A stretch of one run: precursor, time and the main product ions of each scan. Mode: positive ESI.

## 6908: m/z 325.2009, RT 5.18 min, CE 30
274.1572 100%; 252.9050 88%.

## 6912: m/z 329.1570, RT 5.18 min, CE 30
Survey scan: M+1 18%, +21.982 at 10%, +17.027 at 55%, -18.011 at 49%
176.0521 90%; 170.6975 100%; 124.2076 88%; 112.5867 87%; 52.8474 89%.

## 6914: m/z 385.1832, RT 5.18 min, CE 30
267.1229 71%; 184.0757 57%; 109.0645 88%; 97.0649 100%; 88.1120 79%; 59.0605 65%.

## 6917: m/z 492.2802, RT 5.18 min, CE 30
389.9467 10%; 107.4498 10%; 102.1276 100%; 88.1116 18%; 82.6885 10%; 55.4538 11%.

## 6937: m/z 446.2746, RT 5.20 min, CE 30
437.6398 30%; 172.3356 26%; 102.1271 44%; 88.1121 100%; 73.3213 24%; 72.4171 26%; 59.8021 28%; 59.0606 31%.

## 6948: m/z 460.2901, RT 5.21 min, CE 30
284.6849 36%; 202.1079 58%; 177.8647 30%; 123.1168 75%; 119.0855 100%; 102.1277 35%; 88.1120 81%; 64.9822 26%; 59.0603 38%.

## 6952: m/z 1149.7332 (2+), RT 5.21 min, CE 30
1149.7374 100%; 999.6494 10%; 942.6228 8%; 499.3005 13%; 485.2878 10%; 385.2700 17%; 367.2596 10%; 298.2011 16%; 285.1813 20%; 284.1860 10%; 216.1228 51%; 202.1077 24%; 184.1694 15%; 166.1589 21%.

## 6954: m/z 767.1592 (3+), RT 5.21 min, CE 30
1058.6459 10%; 1001.6379 11%; 767.1597 100%; 695.7922 9%; 617.9043 9%; 567.3660 9%; 533.3350 12%; 485.2835 11%; 476.3164 10%; 285.1818 12%; 284.1861 9%; 216.1230 39%; 202.1074 19%; 184.0734 20%.

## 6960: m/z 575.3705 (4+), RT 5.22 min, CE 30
775.4702 19%; 774.9706 21%; 699.4058 22%; 585.3735 22%; 575.3725 100%; 521.8440 23%; 485.2862 39%; 426.2701 21%; 391.7426 32%; 334.7266 42%; 284.6830 23%; 284.1857 34%; 216.1224 54%; 202.1079 69%.

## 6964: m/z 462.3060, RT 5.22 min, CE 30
143.8495 44%; 103.0998 45%; 99.0808 51%; 98.0589 45%; 88.1117 100%; 70.9349 40%.

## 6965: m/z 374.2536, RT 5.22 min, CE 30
374.2485 100%; 206.9073 26%; 130.5111 22%; 88.1119 65%; 54.3158 22%.

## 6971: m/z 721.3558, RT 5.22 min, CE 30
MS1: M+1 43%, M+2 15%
721.3550 100%; 638.6531 3%; 578.0774 3%; 263.2811 2%; 184.0728 5%; 114.9872 2%; 92.8862 2%.

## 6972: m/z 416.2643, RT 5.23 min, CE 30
300.0129 35%; 149.8310 35%; 119.0859 48%; 88.1121 100%; 63.9036 37%; 57.0579 33%.

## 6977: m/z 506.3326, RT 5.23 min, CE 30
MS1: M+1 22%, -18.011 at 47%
292.5030 24%; 216.5940 23%; 135.2519 23%; 129.5218 23%; 97.0648 27%; 96.1476 24%; 88.1122 100%; 85.8232 19%; 60.7582 25%; 58.4195 24%.

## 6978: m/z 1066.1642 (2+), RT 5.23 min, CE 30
1833.1219 17%; 1549.9286 14%; 1066.1560 100%; 958.6046 13%; 858.0469 13%; 817.0107 13%; 581.3803 14%; 499.3011 13%; 485.2863 15%; 298.2028 30%; 285.1821 34%; 216.1232 92%; 202.1076 19%; 166.1593 29%.

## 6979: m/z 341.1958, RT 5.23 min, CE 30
177.9012 95%; 158.8878 100%; 52.9458 95%.

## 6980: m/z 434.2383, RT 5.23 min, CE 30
330.1944 48%; 326.7538 38%; 299.3034 32%; 157.0856 40%; 149.0234 49%; 88.1119 100%; 74.0962 80%.

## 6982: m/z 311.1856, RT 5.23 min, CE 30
76.5070 100%; 51.0731 88%; 50.6966 88%.

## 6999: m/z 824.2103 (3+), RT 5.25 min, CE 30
1151.7302 3%; 1143.7185 3%; 1143.2217 4%; 868.5469 3%; 824.2067 17%; 790.5244 3%; 723.1414 3%; 618.4073 4%; 476.8164 3%; 385.2678 3%; 285.1810 4%; 202.1069 4%; 184.1696 7%; 184.0732 100%.

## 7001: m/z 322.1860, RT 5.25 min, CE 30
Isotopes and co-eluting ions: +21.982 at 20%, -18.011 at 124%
255.1842 87%; 196.0986 96%; 61.8031 81%; 58.4150 79%; 57.8811 100%.

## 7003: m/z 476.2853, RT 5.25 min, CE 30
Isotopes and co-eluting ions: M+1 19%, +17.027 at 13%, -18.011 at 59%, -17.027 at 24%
97.0646 62%; 88.1117 100%; 59.0603 91%; 52.9795 61%.

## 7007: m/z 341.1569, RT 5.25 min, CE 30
341.1557 100%; 97.2445 64%; 80.4756 64%; 65.4927 62%; 63.9688 75%; 59.2911 62%.

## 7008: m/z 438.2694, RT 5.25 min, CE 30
273.7954 34%; 178.9310 32%; 154.8383 28%; 150.0265 48%; 149.0237 100%; 133.0867 40%; 89.0596 63%.

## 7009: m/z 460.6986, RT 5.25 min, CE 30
311.9500 31%; 202.1072 61%; 168.7967 34%; 143.0937 55%; 123.1168 67%; 119.0853 90%; 102.1275 32%; 88.1119 100%; 59.0603 60%.

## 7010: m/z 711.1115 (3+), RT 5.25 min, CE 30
983.5773 11%; 982.5677 11%; 711.1127 30%; 639.4042 14%; 639.0783 13%; 572.3724 11%; 533.3298 13%; 485.2858 18%; 391.7421 11%; 325.7239 12%; 284.1870 11%; 216.1222 61%; 202.1081 24%; 184.0731 100%.

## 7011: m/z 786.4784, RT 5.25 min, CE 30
337.2557 4%; 185.0766 6%; 184.0732 100%; 124.9998 3%; 101.0053 3%; 89.9102 3%; 88.1119 14%; 86.0962 4%.

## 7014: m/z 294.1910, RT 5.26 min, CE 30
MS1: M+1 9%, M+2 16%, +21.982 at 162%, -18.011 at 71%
271.4078 93%; 226.1193 97%; 187.1478 91%; 61.2317 88%; 59.6888 85%; 55.5074 81%; 50.4358 100%.

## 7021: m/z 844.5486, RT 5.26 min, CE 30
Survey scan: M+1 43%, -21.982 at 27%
184.0731 100%; 124.9996 2%.

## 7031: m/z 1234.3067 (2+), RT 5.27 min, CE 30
2286.3928 12%; 2285.4443 13%; 2002.2634 14%; 1235.8098 13%; 1234.3125 100%; 1084.2219 20%; 951.6326 12%; 942.6234 12%; 668.4524 19%; 467.3464 12%; 385.2680 26%; 285.1835 13%; 202.1075 15%; 184.1692 59%.

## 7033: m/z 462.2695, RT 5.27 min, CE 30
348.2595 28%; 102.1276 61%; 97.0651 32%; 88.1122 100%; 79.8912 28%; 74.0958 32%.

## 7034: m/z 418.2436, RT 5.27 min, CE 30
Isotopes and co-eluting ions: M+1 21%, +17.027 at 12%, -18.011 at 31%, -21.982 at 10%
301.3021 41%; 185.1056 45%; 99.0442 63%; 88.1118 100%; 83.0941 45%; 59.0604 69%.

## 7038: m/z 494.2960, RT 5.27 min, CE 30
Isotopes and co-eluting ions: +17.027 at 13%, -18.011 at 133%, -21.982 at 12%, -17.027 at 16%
404.1692 88%; 271.9046 100%; 170.9051 77%; 103.8985 80%; 59.0601 81%.

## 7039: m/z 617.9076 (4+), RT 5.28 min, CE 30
868.5483 21%; 617.9097 100%; 601.0576 16%; 593.3881 15%; 585.3698 13%; 507.0046 12%; 506.6662 16%; 476.3258 13%; 426.2728 14%; 376.2637 12%; 334.7295 27%; 284.6858 11%; 202.1079 15%; 184.0742 20%.

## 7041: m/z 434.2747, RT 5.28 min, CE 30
332.0306 31%; 247.1128 31%; 113.0602 44%; 99.0440 34%; 97.0647 36%; 88.1119 100%; 74.0966 62%; 59.0600 29%.

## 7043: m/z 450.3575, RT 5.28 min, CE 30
123.0803 26%; 115.0755 30%; 97.0647 28%; 89.1271 27%; 88.1121 100%; 60.0807 92%; 59.0604 81%.

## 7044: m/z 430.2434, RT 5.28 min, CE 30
134.6650 41%; 100.1749 41%; 88.1120 100%; 78.8365 33%; 59.0605 46%.

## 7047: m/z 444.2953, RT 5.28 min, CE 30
303.3735 32%; 276.7480 36%; 247.2206 32%; 120.0805 40%; 102.1277 49%; 88.1122 100%.

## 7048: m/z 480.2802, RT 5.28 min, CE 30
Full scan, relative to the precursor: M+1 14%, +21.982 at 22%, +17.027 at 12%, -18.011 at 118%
423.3267 31%; 339.7325 29%; 241.1165 26%; 88.1122 100%.

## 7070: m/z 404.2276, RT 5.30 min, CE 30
234.0657 27%; 201.5251 31%; 185.5473 29%; 128.4385 28%; 97.0636 38%; 88.3524 31%; 88.1122 100%; 56.1667 32%; 50.8244 27%.

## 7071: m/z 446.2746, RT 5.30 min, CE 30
247.3186 33%; 146.7578 31%; 100.2394 37%; 88.1119 100%; 62.7136 32%; 59.8725 28%.

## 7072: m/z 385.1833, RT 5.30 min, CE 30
291.0242 62%; 286.2589 75%; 195.0973 55%; 146.1161 58%; 123.0410 78%; 109.0646 71%; 97.0648 74%; 88.1121 100%.

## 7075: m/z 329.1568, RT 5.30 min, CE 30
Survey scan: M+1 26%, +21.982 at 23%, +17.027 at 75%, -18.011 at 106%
329.1552 100%; 320.9688 74%; 124.4769 63%.

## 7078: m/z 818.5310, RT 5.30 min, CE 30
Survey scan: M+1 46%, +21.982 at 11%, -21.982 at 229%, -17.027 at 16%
818.5311 3%; 801.0322 10%; 800.5308 9%; 635.4633 7%; 367.2592 3%; 185.0765 3%; 184.0731 100%; 166.1594 6%; 123.1168 3%; 120.0574 3%; 102.0913 13%; 86.0965 5%.

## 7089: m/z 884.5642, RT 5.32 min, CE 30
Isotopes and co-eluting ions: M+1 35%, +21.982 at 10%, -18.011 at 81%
766.5130 2%; 184.0732 100%; 124.9998 2%.

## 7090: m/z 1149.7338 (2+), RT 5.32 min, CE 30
2116.2649 11%; 2002.2439 11%; 1151.2478 15%; 1149.7371 100%; 1099.6982 10%; 499.3015 14%; 485.2814 12%; 367.2585 15%; 298.2022 21%; 285.1815 24%; 216.1229 50%; 202.1069 25%; 184.1695 49%; 166.1584 21%.

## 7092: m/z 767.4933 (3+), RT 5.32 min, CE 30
767.4956 100%; 695.7864 9%; 568.3650 13%; 533.8312 13%; 485.2861 12%; 476.3181 9%; 325.7227 14%; 285.1828 13%; 284.1872 10%; 216.1234 36%; 202.1079 33%; 184.1696 19%; 184.0732 80%; 166.1592 13%.

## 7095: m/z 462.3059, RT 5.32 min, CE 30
355.8181 79%; 217.0914 70%; 140.9731 68%; 129.1282 65%; 103.8786 80%; 102.1276 95%; 99.0438 92%; 88.1117 76%; 59.0604 100%.

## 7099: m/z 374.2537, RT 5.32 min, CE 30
165.1635 30%; 99.0443 34%; 92.9429 30%; 88.1122 100%; 74.0962 38%.

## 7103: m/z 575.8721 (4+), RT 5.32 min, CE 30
1739.1675 18%; 667.7756 15%; 575.8724 100%; 450.2803 16%; 285.7456 14%; 216.1228 30%; 166.0804 14%.

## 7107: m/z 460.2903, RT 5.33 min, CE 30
119.0853 92%; 102.1273 42%; 93.9679 38%; 88.1119 100%; 81.9584 37%; 81.0911 38%; 59.0601 41%.

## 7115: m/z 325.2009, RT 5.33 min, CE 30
234.7076 100%; 231.4559 91%; 208.4468 100%; 103.4791 79%; 85.3070 95%; 71.8055 84%; 66.8934 96%.

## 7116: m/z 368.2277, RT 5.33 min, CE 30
262.1765 100%; 114.5487 88%; 94.7317 87%; 53.6199 89%.

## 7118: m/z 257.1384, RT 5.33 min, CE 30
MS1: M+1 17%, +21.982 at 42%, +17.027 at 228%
257.2667 50%; 257.1689 100%; 256.2631 40%.

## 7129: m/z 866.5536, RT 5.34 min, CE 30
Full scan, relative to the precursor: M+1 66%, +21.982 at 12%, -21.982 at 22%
866.5549 5%; 683.4642 7%; 185.0772 4%; 184.0731 100%; 124.9999 2%.

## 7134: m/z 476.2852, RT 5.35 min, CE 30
329.3437 35%; 277.0565 36%; 197.1143 38%; 153.9636 36%; 123.0804 37%; 113.0598 41%; 88.1121 100%; 76.9411 31%; 59.0602 36%.

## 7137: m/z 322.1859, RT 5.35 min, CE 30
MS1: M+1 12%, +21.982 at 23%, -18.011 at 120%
85.2806 79%; 80.1763 90%; 68.4764 100%.

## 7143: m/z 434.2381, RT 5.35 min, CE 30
157.8829 38%; 149.0240 41%; 123.0811 43%; 115.8590 37%; 97.0646 45%; 88.1119 100%; 74.0965 44%; 59.9235 37%.

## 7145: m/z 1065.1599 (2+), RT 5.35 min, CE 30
1833.1351 15%; 1832.1207 19%; 1548.9352 15%; 1065.1693 100%; 958.1141 15%; 816.5182 16%; 674.9210 17%; 581.3839 14%; 499.3017 18%; 298.2015 23%; 285.1826 21%; 216.1231 95%; 202.1078 19%; 166.1594 23%.

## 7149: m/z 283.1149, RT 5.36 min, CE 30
221.1951 100%; 209.0801 93%; 145.8186 80%; 50.9630 82%.

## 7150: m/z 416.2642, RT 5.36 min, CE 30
311.2964 59%; 138.9169 27%; 132.1018 100%; 120.0890 32%; 88.1119 69%; 74.0962 39%; 66.0269 31%.

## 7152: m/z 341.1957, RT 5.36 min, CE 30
220.2528 92%; 209.0783 100%; 185.1651 82%; 123.0413 98%.

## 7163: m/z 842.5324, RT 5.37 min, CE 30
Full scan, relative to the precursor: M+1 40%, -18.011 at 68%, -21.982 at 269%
659.4617 9%; 185.0764 5%; 184.0731 100%; 125.0000 2%.

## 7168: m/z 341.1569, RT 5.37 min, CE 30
341.1522 100%; 242.1892 48%.

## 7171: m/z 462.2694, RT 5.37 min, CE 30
102.1274 31%; 101.0595 29%; 99.0447 29%; 97.0650 45%; 88.1118 100%.

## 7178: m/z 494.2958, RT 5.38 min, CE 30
202.1097 45%; 152.1519 40%; 123.9789 51%; 102.1277 100%; 88.1110 49%; 65.9881 43%.

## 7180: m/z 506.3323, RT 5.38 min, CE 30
499.5705 29%; 453.3266 27%; 271.8539 29%; 137.0272 28%; 88.1119 100%; 76.9032 27%.

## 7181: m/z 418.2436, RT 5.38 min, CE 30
402.9731 36%; 111.1183 39%; 99.0440 38%; 88.1122 100%; 74.0968 37%.

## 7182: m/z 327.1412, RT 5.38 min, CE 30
137.0579 84%; 123.0413 100%.

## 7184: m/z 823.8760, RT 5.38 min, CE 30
823.8696 6%; 517.3566 3%; 485.2863 3%; 476.3141 4%; 385.2700 3%; 325.7226 3%; 285.1821 6%; 284.1853 3%; 202.1075 10%; 185.0763 5%; 184.1694 12%; 184.0733 100%; 166.1588 3%; 123.1167 7%.

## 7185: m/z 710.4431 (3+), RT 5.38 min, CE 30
983.5818 15%; 982.5894 22%; 916.5660 17%; 710.4471 56%; 639.4078 15%; 639.0686 18%; 533.8353 14%; 533.3349 18%; 485.2870 20%; 391.7454 14%; 284.6813 13%; 216.1227 100%; 202.1070 28%; 184.0733 35%.

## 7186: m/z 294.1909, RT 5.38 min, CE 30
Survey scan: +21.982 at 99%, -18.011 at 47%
221.1174 100%; 186.5894 63%; 163.5130 59%; 130.8661 58%; 124.6776 66%; 98.7833 72%.

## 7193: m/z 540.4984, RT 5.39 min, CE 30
540.5014 100%; 488.3282 14%; 440.4092 37%; 177.1105 15%; 173.1506 14%; 133.0859 34%; 126.0741 13%; 102.0909 14%; 89.0595 34%.

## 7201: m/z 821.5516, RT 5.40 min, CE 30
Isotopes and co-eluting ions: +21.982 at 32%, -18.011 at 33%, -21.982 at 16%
185.0766 11%; 184.0732 100%; 124.9998 3%; 86.0964 4%.

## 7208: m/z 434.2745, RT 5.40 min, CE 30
293.6834 52%; 241.7282 52%; 196.9482 51%; 97.0651 65%; 90.0898 62%; 88.1119 100%; 68.0613 51%.

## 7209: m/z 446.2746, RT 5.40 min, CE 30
435.7451 33%; 402.1764 26%; 88.1122 100%; 68.0249 25%; 63.0916 25%.

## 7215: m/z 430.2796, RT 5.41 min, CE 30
286.1701 36%; 280.6218 28%; 88.1120 100%; 60.0809 38%; 55.7591 33%; 50.4798 35%.

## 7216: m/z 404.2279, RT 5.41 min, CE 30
249.2640 30%; 115.9557 37%; 99.0439 50%; 88.1122 100%.

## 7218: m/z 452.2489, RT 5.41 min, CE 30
329.0576 64%; 133.0861 100%; 89.0595 78%; 60.0772 65%.

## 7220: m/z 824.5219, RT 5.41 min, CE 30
641.4750 2%; 285.1814 4%; 202.1077 5%; 185.0764 4%; 184.1693 6%; 184.0732 100%; 123.1169 3%.

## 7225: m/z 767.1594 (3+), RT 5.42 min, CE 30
1001.6359 9%; 767.1589 100%; 533.8351 9%; 533.3351 13%; 485.2861 13%; 476.3173 13%; 426.2733 10%; 325.7220 10%; 285.1818 15%; 216.1228 40%; 202.1071 23%; 184.1694 15%; 184.0732 52%; 166.1588 9%.

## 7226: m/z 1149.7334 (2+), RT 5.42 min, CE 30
1149.7362 100%; 999.6379 11%; 999.1454 10%; 581.3801 9%; 499.2997 14%; 485.2849 12%; 385.2704 13%; 367.2597 11%; 298.2010 16%; 285.1809 25%; 216.1227 43%; 202.1074 18%; 184.1694 52%; 166.1589 19%.

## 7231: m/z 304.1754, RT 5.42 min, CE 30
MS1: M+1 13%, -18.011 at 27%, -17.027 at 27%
249.2543 77%; 237.6876 73%; 177.7702 78%; 169.0856 100%; 167.6334 90%; 138.5434 86%; 74.1860 88%; 68.2558 75%.

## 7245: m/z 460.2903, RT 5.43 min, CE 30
216.1218 39%; 202.1073 87%; 143.0940 69%; 123.1167 63%; 119.0853 100%; 108.9209 33%; 104.9500 37%; 102.1283 56%; 88.1121 87%; 78.9211 35%; 73.0605 44%; 59.0605 54%.

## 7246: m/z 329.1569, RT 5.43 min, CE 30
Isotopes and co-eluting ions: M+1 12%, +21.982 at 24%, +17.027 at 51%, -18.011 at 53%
299.2578 80%; 291.9189 91%; 183.0623 100%; 178.2917 83%; 130.3955 89%; 71.2249 78%.

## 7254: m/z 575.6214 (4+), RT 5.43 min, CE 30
718.4670 20%; 699.4026 15%; 575.6223 100%; 522.0910 16%; 521.8450 15%; 485.2888 24%; 476.3157 15%; 426.2723 17%; 412.2744 15%; 391.7462 16%; 334.7292 25%; 284.6840 42%; 216.1233 32%; 202.1081 28%.

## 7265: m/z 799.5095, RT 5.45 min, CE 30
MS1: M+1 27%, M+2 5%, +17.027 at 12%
185.0766 10%; 184.0731 100%; 124.9995 3%; 86.0963 4%.

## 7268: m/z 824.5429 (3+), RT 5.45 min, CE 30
824.5431 10%; 806.5582 3%; 790.5250 3%; 641.4701 2%; 185.0768 5%; 184.1688 2%; 184.0731 100%.

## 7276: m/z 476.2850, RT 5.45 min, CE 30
181.7604 74%; 144.0448 61%; 116.5917 55%; 108.4840 70%; 88.1120 100%; 82.6588 56%; 74.2534 58%; 68.0801 59%.

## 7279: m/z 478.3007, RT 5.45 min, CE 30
352.2065 2%; 286.0906 2%; 88.1119 100%; 59.0601 2%.

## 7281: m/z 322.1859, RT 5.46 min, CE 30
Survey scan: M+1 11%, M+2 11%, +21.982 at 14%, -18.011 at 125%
252.4578 91%; 248.9968 98%; 234.6084 82%; 175.3036 89%; 119.1464 81%; 110.1044 94%; 77.6195 92%; 62.4042 92%; 50.6989 100%.

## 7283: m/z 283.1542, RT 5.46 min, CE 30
141.6736 96%; 79.4516 86%; 61.0799 89%; 59.5365 100%; 51.2818 93%.

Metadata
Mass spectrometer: Thermo Orbitrap ID-X Tribrid
Study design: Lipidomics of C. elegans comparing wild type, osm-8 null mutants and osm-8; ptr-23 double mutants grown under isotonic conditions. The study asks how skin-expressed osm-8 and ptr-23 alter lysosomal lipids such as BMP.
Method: positive mode lipidomics, C18
Run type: pooled QC
This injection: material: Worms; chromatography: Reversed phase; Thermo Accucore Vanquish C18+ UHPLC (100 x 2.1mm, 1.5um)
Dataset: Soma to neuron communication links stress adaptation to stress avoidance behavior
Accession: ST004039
